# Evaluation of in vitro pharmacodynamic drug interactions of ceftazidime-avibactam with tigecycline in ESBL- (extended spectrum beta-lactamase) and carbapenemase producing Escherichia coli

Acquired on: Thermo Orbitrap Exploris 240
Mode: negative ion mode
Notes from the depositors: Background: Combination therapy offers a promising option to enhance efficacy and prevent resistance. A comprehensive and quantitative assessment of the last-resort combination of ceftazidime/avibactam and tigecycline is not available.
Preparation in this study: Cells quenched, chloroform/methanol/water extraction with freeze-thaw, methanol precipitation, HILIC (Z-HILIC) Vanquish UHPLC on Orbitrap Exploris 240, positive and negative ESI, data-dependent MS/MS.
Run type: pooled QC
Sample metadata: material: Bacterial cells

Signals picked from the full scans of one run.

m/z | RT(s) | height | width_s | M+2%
145.0522 | 198 | 9.8e4 | 3 | -
130.0412 | 198 | 7.4e4 | 4 | -
132.0569 | 198 | 7.3e4 | 6 | -
61.0181 | 198 | 2.1e6 | 3 | -
73.0295 | 198 | 9.4e5 | 3 | -
99.0088 | 199 | 1.2e6 | 5 | -
171.8320 | 200 | 1.9e5 | 23 | -
61.0181 | 200 | 2.1e6 | 9 | -
158.9393 | 200 | 8.4e4 | 160 | -
119.0171 | 201 | 1.8e5 | 170 | -
99.0089 | 201 | 1.3e6 | 7 | -
131.0351 | 201 | 5.6e5 | 12 | -
167.8369 | 201 | 4.7e5 | 21 | -
169.8338 | 202 | 4.0e5 | 19 | -
136.8634 | 202 | 1.7e5 | 11 | -
213.0382 | 202 | 1.0e5 | 11 | -
185.0749 | 203 | 8.8e4 | 13 | -
162.0423 | 204 | 1.5e5 | 11 | -
208.9348 | 204 | 1.1e5 | 22 | -
232.9248 | 204 | 8.7e4 | 26 | -
73.0296 | 205 | 9.7e5 | 6 | -
275.1039 | 205 | 1.5e5 | 11 | -
330.2038 | 205 | 1.1e5 | 15 | -
155.0020 | 206 | 4.5e5 | 7 | -
65.0146 | 206 | 2.7e5 | 3 | -
136.8634 | 206 | 1.6e5 | 7 | -
190.0546 | 207 | 9.5e4 | 12 | -
73.0296 | 208 | 1.0e6 | 4 | -
61.0182 | 209 | 2.1e6 | 6 | -
171.0679 | 209 | 1.0e5 | 2 | -
170.8334 | 210 | 8.7e4 | 25 | -
73.0296 | 211 | 1.0e6 | 3 | -
61.0182 | 212 | 2.0e6 | 3 | -
116.9287 | 212 | 1.9e5 | 64 | -
156.9911 | 213 | 3.5e5 | 118 | -
172.9581 | 213 | 1.2e5 | 28 | -
169.8338 | 214 | 3.2e5 | 7 | -
155.0019 | 214 | 4.4e5 | 3 | -
73.0296 | 218 | 1.1e6 | 12 | -
141.0171 | 219 | 1.3e6 | 55 | -
